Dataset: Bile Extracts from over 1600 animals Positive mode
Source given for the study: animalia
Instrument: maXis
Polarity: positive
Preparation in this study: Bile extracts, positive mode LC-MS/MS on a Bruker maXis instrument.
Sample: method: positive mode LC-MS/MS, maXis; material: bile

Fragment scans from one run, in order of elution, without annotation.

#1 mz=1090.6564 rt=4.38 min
379.298[7%] 399.323[5%] 417.334[32%] 418.339[10%] 457.324[5%] 475.338[48%] 476.341[17%] 477.349[4%] 497.290[6%] 504.313[100%] 505.315[31%] 506.314[10%] 522.321[40%] 523.325[16%] 524.325[5%] 540.335[19%] 541.332[5%] 555.296[9%] 556.303[5%] 558.343[14%] 559.346[4%] 1007.646[5%].

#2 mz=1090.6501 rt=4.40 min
379.298[4%] 399.322[5%] 417.335[34%] 418.340[9%] 457.322[4%] 475.338[52%] 476.341[17%] 497.286[5%] 504.313[100%] 505.318[32%] 506.313[11%] 522.323[50%] 523.327[15%] 524.331[4%] 540.333[20%] 541.337[5%] 555.294[11%] 556.296[4%] 558.341[18%] 559.346[4%] 1007.651[5%] 1008.647[3%].

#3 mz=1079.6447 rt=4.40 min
399.324[9%] 417.335[100%] 418.337[30%] 435.347[13%] 475.340[21%] 497.292[46%] 498.294[14%] 504.314[32%] 505.316[10%] 522.324[28%] 523.328[10%] 540.335[20%] 555.295[13%] 558.344[29%] 559.350[10%] 905.708[9%] 967.666[11%] 985.667[32%] 986.678[21%] 1007.650[20%] 1008.658[12%] 1065.627[8%].

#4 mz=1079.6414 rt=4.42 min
399.325[10%] 417.334[100%] 418.340[31%] 435.349[14%] 475.338[22%] 497.292[45%] 498.294[14%] 504.312[32%] 505.319[12%] 522.325[31%] 523.323[9%] 540.337[21%] 555.294[11%] 558.343[25%] 559.345[9%] 905.710[8%] 967.657[12%] 985.670[31%] 986.677[20%] 1007.652[20%] 1008.657[12%] 1065.633[8%].

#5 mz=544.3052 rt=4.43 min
126.029[6%] 213.167[7%] 241.198[6%] 250.111[11%] 253.196[7%] 255.208[9%] 291.228[4%] 379.298[9%] 381.319[6%] 399.325[59%] 400.327[17%] 417.333[100%] 418.336[32%] 419.328[5%] 457.325[8%] 464.417[5%] 475.337[75%] 476.341[26%] 477.342[6%] 504.223[4%] 504.314[25%] 505.314[8%].

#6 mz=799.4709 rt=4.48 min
399.325[15%] 400.329[5%] 417.335[100%] 418.338[29%] 419.343[5%] 435.345[4%] 497.291[18%] 498.294[6%].

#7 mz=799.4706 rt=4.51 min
399.325[15%] 400.328[4%] 417.335[100%] 418.337[30%] 419.342[5%] 435.346[4%] 497.292[20%] 498.296[6%] 500.340[3%] 558.381[3%].

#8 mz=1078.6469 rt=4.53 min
417.335[100%] 418.339[31%] 435.343[13%] 470.381[9%] 475.339[18%] 497.292[45%] 498.298[17%] 504.312[34%] 505.310[11%] 522.323[31%] 523.331[11%] 540.332[20%] 555.294[8%] 558.359[47%] 559.374[19%] 967.659[9%] 985.670[32%] 986.666[18%] 987.671[9%] 1007.653[12%] 1008.656[8%] 1065.620[8%].

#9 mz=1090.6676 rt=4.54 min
250.109[4%] 379.298[5%] 417.336[12%] 418.340[5%] 457.325[4%] 460.410[7%] 475.337[35%] 476.341[12%] 478.424[5%] 504.313[100%] 505.317[33%] 506.313[9%] 522.325[48%] 523.328[17%] 524.324[7%] 540.335[17%] 541.335[6%] 555.298[6%] 556.302[3%] 558.376[60%] 559.382[20%] 560.383[7%].

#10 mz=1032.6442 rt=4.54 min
337.252[10%] 399.324[14%] 400.330[4%] 412.283[53%] 413.287[15%] 417.335[100%] 418.338[30%] 419.342[6%] 430.293[53%] 431.297[15%] 435.347[7%] 448.303[23%] 449.308[7%] 466.315[39%] 467.319[11%] 497.292[19%] 498.294[6%] 500.340[16%] 501.342[6%] 905.712[3%] 985.668[6%] 986.671[4%].

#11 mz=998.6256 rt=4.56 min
319.241[3%] 337.252[17%] 338.256[5%] 412.283[96%] 413.287[29%] 414.290[4%] 417.335[3%] 430.293[100%] 431.297[29%] 432.300[4%] 448.304[36%] 449.307[11%] 466.314[54%] 467.318[16%] 468.322[2%] 918.668[3%].

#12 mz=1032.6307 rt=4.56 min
399.327[7%] 412.285[35%] 413.287[10%] 417.335[78%] 418.340[25%] 430.294[66%] 431.297[17%] 435.345[8%] 448.304[43%] 449.307[12%] 466.315[100%] 467.319[33%] 497.292[35%] 498.297[10%] 500.343[7%] 905.715[7%] 918.668[16%] 919.673[9%] 967.660[9%] 985.666[23%] 986.672[14%] 998.629[10%].

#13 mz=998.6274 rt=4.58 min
319.242[4%] 337.251[17%] 338.257[5%] 412.283[98%] 413.286[31%] 414.289[5%] 417.335[5%] 430.293[100%] 431.296[27%] 432.298[5%] 448.304[34%] 449.307[10%] 466.315[42%] 467.318[13%] 468.314[2%].

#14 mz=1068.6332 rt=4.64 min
399.324[14%] 400.327[5%] 417.335[100%] 418.338[33%] 419.342[6%] 435.346[6%] 436.350[2%] 453.357[2%] 497.291[18%] 498.295[6%] 905.710[3%] 985.668[4%] 986.670[3%].

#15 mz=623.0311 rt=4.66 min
269.941[5%] 287.946[5%] 289.943[7%] 291.941[5%] 329.958[5%] 331.954[13%] 351.961[10%] 353.955[5%] 393.970[23%] 395.966[5%] 413.977[13%] 415.972[15%] 455.987[21%] 457.981[6%] 475.994[22%] 477.989[42%] 478.987[5%] 527.455[15%] 540.005[100%] 541.011[12%] 558.017[32%] 623.032[96%].

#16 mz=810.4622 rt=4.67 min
379.299[3%] 399.327[14%] 400.326[4%] 417.335[100%] 418.337[31%] 419.342[5%] 435.349[7%] 436.348[3%] 453.354[5%] 457.333[3%] 470.377[6%] 475.337[57%] 476.341[15%] 477.345[4%] 497.291[19%] 498.293[5%] 504.313[24%] 505.316[9%] 522.317[8%] 523.325[3%] 540.329[3%] 555.295[8%].

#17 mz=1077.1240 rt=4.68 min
399.325[8%] 417.335[100%] 418.340[32%] 435.349[12%] 475.337[11%] 497.293[49%] 498.297[16%] 504.314[42%] 505.319[16%] 506.319[8%] 522.324[42%] 523.325[13%] 540.335[24%] 541.336[9%] 558.345[33%] 559.348[14%] 905.710[8%] 967.656[10%] 985.673[34%] 986.671[18%] 1007.656[12%] 1065.621[9%].

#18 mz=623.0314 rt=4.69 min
269.938[5%] 287.950[5%] 289.944[8%] 331.954[13%] 333.953[5%] 351.959[9%] 353.955[5%] 373.964[6%] 393.971[21%] 413.977[14%] 415.972[16%] 455.986[21%] 457.984[7%] 475.995[23%] 477.988[37%] 478.987[5%] 527.455[11%] 540.005[100%] 541.008[13%] 558.016[33%] 559.015[4%] 623.032[94%].

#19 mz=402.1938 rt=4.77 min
97.019[6%] 105.070[10%] 107.091[5%] 109.107[5%] 111.032[5%] 112.044[11%] 116.025[7%] 120.014[12%] 130.056[100%] 133.106[10%] 135.084[5%] 161.133[7%] 162.027[12%] 163.113[6%] 209.136[12%] 215.180[8%] 240.182[12%] 240.202[14%] 255.140[5%] 264.203[6%] 283.154[6%] 298.183[13%].

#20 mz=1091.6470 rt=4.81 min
411.322[10%] 413.339[33%] 414.346[9%] 417.334[18%] 418.336[5%] 429.332[15%] 431.351[100%] 432.354[26%] 445.367[12%] 449.360[10%] 467.372[8%] 489.357[5%] 493.298[13%] 502.300[7%] 504.313[17%] 505.316[8%] 509.291[8%] 511.303[14%] 520.305[7%] 522.322[19%] 523.326[6%] 525.322[6%].

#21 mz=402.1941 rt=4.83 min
97.017[6%] 105.075[9%] 109.107[7%] 112.043[9%] 119.089[6%] 120.016[7%] 130.055[100%] 131.054[5%] 138.025[11%] 145.104[8%] 149.141[5%] 153.091[6%] 161.142[6%] 162.026[21%] 185.130[5%] 187.114[6%] 195.120[6%] 199.154[6%] 201.172[7%] 209.135[8%] 224.115[5%] 296.164[6%].

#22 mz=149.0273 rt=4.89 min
109.037[5%] 111.050[13%] 121.035[100%] 122.037[13%] 149.029[79%].

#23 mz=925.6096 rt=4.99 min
337.254[5%] 355.263[100%] 356.266[26%] 357.269[4%] 365.319[9%] 373.272[88%] 374.277[26%] 375.281[3%] 383.329[35%] 384.334[11%] 391.279[3%] 401.339[35%] 402.343[12%] 463.286[27%] 464.289[9%] 465.287[3%] 479.281[7%] 481.296[86%] 482.301[26%] 483.299[7%] 845.646[3%] 922.016[5%].

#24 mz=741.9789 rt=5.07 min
158.084[3%] 201.164[3%] 321.257[3%] 339.267[9%] 365.317[3%] 383.331[21%] 384.333[6%] 399.324[4%] 401.340[23%] 402.342[9%] 414.299[100%] 415.302[31%] 416.305[5%] 417.335[3%] 432.309[29%] 433.310[7%] 450.322[4%] 463.287[25%] 464.291[7%] 481.296[78%] 482.303[26%] 483.301[7%].

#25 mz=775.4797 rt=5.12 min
365.318[3%] 383.330[18%] 384.332[4%] 401.340[23%] 402.345[7%] 463.287[28%] 464.290[9%] 465.289[3%] 479.279[2%] 481.297[100%] 482.300[31%] 483.298[10%].

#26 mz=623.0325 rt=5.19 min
287.949[5%] 289.945[8%] 290.929[5%] 291.937[4%] 311.948[4%] 331.955[13%] 351.960[10%] 353.957[5%] 393.972[24%] 395.964[4%] 413.977[17%] 415.974[14%] 455.987[21%] 457.983[6%] 475.994[24%] 477.990[40%] 478.989[6%] 540.006[100%] 541.009[16%] 558.017[36%] 559.020[5%] 623.032[96%].

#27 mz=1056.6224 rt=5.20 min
383.328[5%] 401.342[8%] 402.344[6%] 441.332[14%] 442.337[4%] 454.388[8%] 455.391[4%] 459.343[100%] 460.347[31%] 461.347[6%] 463.286[4%] 481.297[18%] 482.300[7%] 483.300[4%] 506.330[32%] 507.332[8%] 534.347[4%] 539.300[46%] 540.305[15%] 541.300[6%] 975.662[5%] 976.664[4%].

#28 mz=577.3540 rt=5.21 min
135.118[12%] 147.114[12%] 159.120[15%] 161.136[11%] 199.146[13%] 213.167[18%] 215.181[17%] 227.181[12%] 231.178[13%] 255.211[13%] 355.186[12%] 365.315[32%] 366.325[15%] 369.207[15%] 383.331[100%] 384.330[24%] 401.346[78%] 402.344[23%] 463.283[97%] 464.292[40%] 481.287[48%] 482.301[32%].

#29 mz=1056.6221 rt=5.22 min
383.330[4%] 401.339[8%] 402.344[6%] 441.332[14%] 442.336[5%] 454.387[7%] 455.392[5%] 459.343[100%] 460.346[32%] 461.349[6%] 463.289[4%] 481.296[16%] 482.300[7%] 483.298[4%] 506.328[30%] 507.335[10%] 534.345[4%] 539.300[50%] 540.302[16%] 541.303[5%] 975.656[5%] 976.662[4%].

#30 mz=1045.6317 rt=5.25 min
383.329[18%] 399.324[8%] 401.341[42%] 402.348[8%] 417.336[37%] 418.338[7%] 454.388[19%] 459.343[15%] 460.344[5%] 463.284[24%] 464.286[5%] 475.288[5%] 481.297[100%] 482.301[23%] 483.299[7%] 493.298[22%] 494.303[8%] 497.289[6%] 506.328[19%] 507.332[7%] 534.343[15%] 539.302[11%].

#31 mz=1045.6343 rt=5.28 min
383.330[18%] 399.326[6%] 401.338[36%] 402.343[8%] 413.338[6%] 417.335[34%] 418.340[6%] 454.389[20%] 459.345[13%] 463.287[22%] 464.293[6%] 475.290[8%] 481.296[100%] 482.299[25%] 483.295[7%] 493.297[29%] 494.299[9%] 495.307[6%] 506.328[16%] 507.328[5%] 534.344[9%] 539.300[7%].

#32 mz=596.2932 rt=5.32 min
131.093[2%] 159.125[3%] 197.084[4%] 199.154[2%] 253.194[3%] 271.202[3%] 365.321[4%] 383.330[8%] 402.292[2%] 459.344[5%] 519.236[3%] 537.234[4%] 555.266[16%] 556.269[5%] 573.158[6%] 573.275[100%] 574.275[41%] 575.274[12%] 576.287[2%] 591.292[14%] 592.294[4%] 593.290[3%].

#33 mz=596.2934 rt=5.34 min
197.078[3%] 253.199[2%] 365.323[3%] 383.332[2%] 401.340[3%] 417.334[2%] 423.231[3%] 459.340[6%] 519.244[4%] 537.253[4%] 555.263[16%] 556.275[4%] 557.243[2%] 573.150[3%] 573.276[100%] 574.203[4%] 574.278[28%] 575.273[13%] 591.210[2%] 591.286[11%] 592.282[3%] 596.286[3%].

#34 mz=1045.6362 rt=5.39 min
123.121[9%] 255.211[7%] 271.205[13%] 273.221[17%] 383.331[14%] 384.333[5%] 401.341[35%] 402.343[8%] 413.339[17%] 414.346[6%] 417.335[18%] 454.390[5%] 459.347[6%] 463.287[30%] 464.292[9%] 475.286[17%] 481.297[100%] 482.302[28%] 483.298[8%] 493.297[61%] 494.303[22%] 495.304[9%].

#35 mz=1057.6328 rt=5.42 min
123.121[11%] 255.209[13%] 271.207[22%] 273.222[21%] 401.341[10%] 413.340[29%] 414.345[8%] 417.335[26%] 441.332[10%] 454.387[8%] 459.342[68%] 460.347[22%] 475.286[20%] 476.289[7%] 481.302[19%] 493.296[100%] 494.299[29%] 495.298[13%] 506.329[21%] 507.331[7%] 539.300[28%] 540.306[9%].

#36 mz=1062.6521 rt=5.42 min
123.121[18%] 271.206[22%] 273.224[25%] 401.338[27%] 413.340[44%] 414.347[22%] 417.335[89%] 418.337[26%] 431.352[14%] 454.388[32%] 459.344[34%] 466.388[17%] 471.340[24%] 475.288[24%] 481.295[32%] 493.297[100%] 494.301[51%] 495.303[30%] 506.335[22%] 534.342[16%] 539.299[16%] 546.346[15%].

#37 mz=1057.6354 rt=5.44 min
123.122[15%] 255.211[12%] 271.207[24%] 272.206[5%] 273.222[24%] 274.226[5%] 395.331[7%] 401.345[4%] 413.339[31%] 414.344[11%] 417.334[18%] 441.330[5%] 459.345[22%] 460.350[6%] 475.288[26%] 476.289[9%] 481.298[7%] 493.295[100%] 494.300[32%] 495.306[15%] 506.330[6%] 539.303[10%].

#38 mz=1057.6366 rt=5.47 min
123.122[17%] 253.198[5%] 255.210[13%] 271.206[23%] 272.215[4%] 273.223[28%] 274.225[5%] 395.329[5%] 413.340[33%] 414.341[11%] 415.350[5%] 417.335[17%] 418.336[5%] 431.352[5%] 459.340[8%] 475.286[28%] 476.291[9%] 477.296[6%] 493.296[100%] 494.300[31%] 495.301[13%] 539.297[4%].

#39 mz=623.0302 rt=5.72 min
125.995[7%] 165.094[28%] 287.949[5%] 289.946[10%] 290.925[6%] 309.954[6%] 331.957[14%] 351.961[8%] 373.956[5%] 393.970[24%] 413.978[16%] 415.977[15%] 455.986[23%] 457.979[8%] 475.995[25%] 477.988[35%] 478.974[6%] 540.004[98%] 541.013[16%] 558.018[33%] 559.021[5%] 623.031[100%].

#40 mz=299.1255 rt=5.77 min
116.069[6%] 119.096[11%] 121.098[5%] 141.077[7%] 143.086[11%] 149.103[5%] 159.114[5%] 160.027[5%] 175.119[6%] 181.966[5%] 190.981[7%] 195.125[5%] 197.138[6%] 205.076[5%] 222.157[6%] 226.042[5%] 240.103[7%] 243.063[9%] 245.147[6%] 268.004[5%] 299.126[100%].

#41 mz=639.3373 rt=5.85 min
165.095[10%] 199.027[3%] 463.302[100%] 464.304[24%] 465.307[4%] 639.336[11%].

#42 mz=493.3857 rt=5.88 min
104.112[12%] 107.091[6%] 109.107[5%] 133.104[6%] 145.105[9%] 147.120[8%] 159.119[14%] 161.137[9%] 173.138[7%] 175.153[5%] 184.076[100%] 185.134[5%] 187.148[5%] 213.165[6%] 215.180[6%] 253.197[12%] 271.206[6%] 313.273[5%] 379.301[10%] 397.310[7%] 423.323[9%] 477.301[6%].

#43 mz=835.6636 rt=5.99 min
327.077[20%] 328.078[6%] 337.233[7%] 337.274[17%] 346.047[6%] 355.057[12%] 364.062[47%] 365.059[7%] 373.068[36%] 482.359[8%] 509.087[100%] 509.587[58%] 510.091[21%] 510.585[6%] 511.099[5%] 512.098[4%] 513.299[11%] 518.089[42%] 518.596[27%] 519.089[9%] 529.605[9%] 530.106[9%].

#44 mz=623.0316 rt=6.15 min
245.078[7%] 287.954[6%] 289.946[11%] 290.933[6%] 291.934[5%] 299.129[21%] 311.950[6%] 327.078[12%] 331.956[11%] 351.958[9%] 393.970[17%] 413.978[11%] 415.969[16%] 416.953[5%] 455.990[21%] 475.991[25%] 477.989[43%] 478.975[7%] 540.008[100%] 541.009[13%] 558.016[32%] 623.032[95%].

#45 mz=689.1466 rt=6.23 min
327.077[6%] 328.072[5%] 341.098[8%] 342.105[7%] 343.099[4%] 349.057[56%] 349.237[5%] 350.059[13%] 351.250[4%] 363.074[100%] 364.072[18%] 365.065[3%] 365.133[15%] 365.207[3%] 366.135[3%] 367.068[3%] 367.225[7%] 381.082[3%] 382.085[2%].

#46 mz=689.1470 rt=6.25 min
164.157[4%] 184.067[5%] 327.031[5%] 327.078[12%] 343.102[8%] 348.997[6%] 349.060[72%] 349.234[6%] 350.067[7%] 353.097[5%] 361.225[5%] 362.317[12%] 363.074[100%] 363.248[6%] 364.073[27%] 365.131[21%] 365.197[10%] 366.144[4%] 367.220[17%] 367.326[4%] 377.220[4%] 399.338[5%].

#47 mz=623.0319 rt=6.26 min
269.941[6%] 289.946[7%] 290.935[5%] 291.935[4%] 331.953[13%] 351.963[8%] 353.953[6%] 373.966[5%] 391.981[5%] 393.973[23%] 395.966[6%] 413.979[16%] 415.966[16%] 455.983[17%] 457.979[6%] 475.991[23%] 477.988[41%] 540.007[100%] 541.003[10%] 558.018[34%] 602.029[4%] 623.036[85%].

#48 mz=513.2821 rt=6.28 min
135.126[6%] 161.135[9%] 162.993[7%] 163.009[12%] 181.010[8%] 183.954[5%] 184.006[100%] 185.008[7%] 185.147[5%] 185.999[5%] 199.023[55%] 205.152[5%] 337.138[5%] 337.258[44%] 338.245[10%] 351.167[6%] 351.223[19%] 352.235[7%] 399.327[6%] 457.340[7%] 462.268[6%] 471.341[8%].

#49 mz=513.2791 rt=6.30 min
109.105[3%] 133.107[4%] 175.151[3%] 184.006[100%] 185.008[7%] 186.004[6%] 199.022[15%] 199.153[3%] 301.146[3%] 337.220[5%] 337.257[10%] 338.244[4%] 351.160[3%] 351.223[15%] 352.232[5%] 397.305[3%] 455.302[5%] 471.314[4%] 471.348[7%] 472.344[3%] 473.299[8%] 473.337[7%].

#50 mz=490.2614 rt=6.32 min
105.073[14%] 117.076[21%] 130.056[100%] 131.091[21%] 133.106[15%] 141.020[15%] 143.092[14%] 145.104[33%] 157.103[18%] 159.121[23%] 161.135[17%] 162.024[17%] 171.120[26%] 184.004[17%] 197.137[14%] 199.150[18%] 213.164[26%] 227.184[14%] 241.194[27%] 254.202[26%] 255.210[47%] 397.309[44%].

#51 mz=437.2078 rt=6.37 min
149.029[10%] 186.011[8%] 195.015[29%] 204.017[8%] 241.003[35%] 259.010[16%] 271.085[33%] 279.057[8%] 283.085[14%] 297.064[100%] 298.070[13%] 315.076[48%] 316.077[9%] 320.077[9%] 353.126[43%] 371.003[27%] 388.993[7%] 389.024[10%] 409.184[33%] 410.195[7%] 427.070[25%] 427.191[10%].

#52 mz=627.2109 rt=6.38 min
301.139[100%] 302.145[19%] 349.060[15%] 624.018[2%].

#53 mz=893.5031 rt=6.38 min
199.023[9%] 217.032[3%] 301.140[100%] 302.145[19%] 615.351[10%] 616.350[4%].

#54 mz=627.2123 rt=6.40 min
301.141[100%] 302.142[18%] 303.150[2%] 349.059[14%] 350.067[2%] 624.040[2%].

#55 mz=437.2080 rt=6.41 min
149.025[9%] 195.013[7%] 204.023[6%] 241.005[32%] 259.016[16%] 261.029[6%] 271.083[18%] 279.043[8%] 283.081[7%] 297.064[100%] 298.067[10%] 315.073[35%] 320.078[6%] 335.105[6%] 353.125[30%] 354.118[6%] 371.004[11%] 389.013[14%] 409.187[26%] 410.172[7%] 427.069[19%] 427.191[8%].

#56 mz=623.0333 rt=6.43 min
149.029[9%] 165.096[6%] 289.945[10%] 290.927[6%] 301.142[69%] 327.078[58%] 328.078[11%] 331.950[11%] 349.063[11%] 351.959[10%] 393.970[26%] 413.981[14%] 415.978[13%] 455.987[16%] 457.980[8%] 475.995[17%] 477.987[36%] 478.982[6%] 540.009[100%] 541.006[14%] 558.017[28%] 623.031[93%].

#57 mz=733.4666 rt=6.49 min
184.078[2%] 301.140[12%] 302.146[2%] 455.172[2%] 455.312[100%] 456.226[3%] 456.315[37%] 457.323[4%].

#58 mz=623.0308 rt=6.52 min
165.093[10%] 245.942[7%] 247.935[6%] 289.944[7%] 301.091[6%] 301.141[54%] 327.077[58%] 328.078[11%] 331.957[14%] 351.964[7%] 393.971[28%] 413.977[10%] 415.974[11%] 455.987[20%] 457.981[8%] 475.992[22%] 477.990[34%] 478.990[6%] 540.007[77%] 541.011[12%] 558.016[34%] 623.031[100%].

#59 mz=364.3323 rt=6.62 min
96.093[1%] 108.099[1%] 114.076[1%] 126.070[10%] 135.118[1%] 138.066[1%] 139.077[6%] 140.078[3%] 147.085[1%] 147.120[2%] 149.026[2%] 157.114[2%] 165.099[1%] 171.124[1%] 195.020[1%] 199.149[1%] 242.165[1%] 271.026[1%] 294.318[3%] 295.315[2%] 336.330[2%] 364.331[100%].

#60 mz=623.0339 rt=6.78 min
165.094[50%] 166.099[6%] 204.975[7%] 289.941[6%] 291.943[5%] 301.141[31%] 327.078[22%] 331.954[15%] 351.959[11%] 393.969[19%] 413.972[14%] 415.975[10%] 455.988[22%] 457.986[11%] 475.990[19%] 477.992[42%] 478.981[6%] 540.004[100%] 540.999[13%] 558.018[30%] 559.011[5%] 623.031[89%].

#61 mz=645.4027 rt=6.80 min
148.004[4%] 149.140[4%] 169.122[3%] 199.027[13%] 217.032[13%] 235.101[3%] 301.139[15%] 302.145[4%] 363.278[5%] 365.172[3%] 367.280[100%] 368.201[3%] 368.281[19%] 369.249[3%] 451.365[3%] 467.343[4%] 467.394[4%] 468.385[3%] 469.361[46%] 470.369[19%] 577.265[5%] 645.398[9%].

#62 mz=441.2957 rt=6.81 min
95.094[6%] 125.996[4%] 131.096[5%] 133.112[5%] 134.110[4%] 135.122[6%] 136.121[4%] 137.135[4%] 147.125[7%] 172.993[4%] 175.151[4%] 215.184[4%] 235.001[4%] 237.157[4%] 257.224[4%] 269.222[5%] 287.207[4%] 349.300[5%] 384.101[4%] 423.319[6%] 439.316[15%] 441.296[100%].

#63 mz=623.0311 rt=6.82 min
165.096[38%] 269.938[8%] 289.945[8%] 301.140[23%] 327.075[17%] 331.955[14%] 333.954[6%] 351.957[9%] 393.970[24%] 413.981[14%] 415.970[15%] 455.984[26%] 457.972[7%] 475.994[31%] 477.985[38%] 540.006[100%] 541.013[15%] 558.014[26%] 559.022[7%] 619.439[10%] 620.446[15%] 623.031[87%].
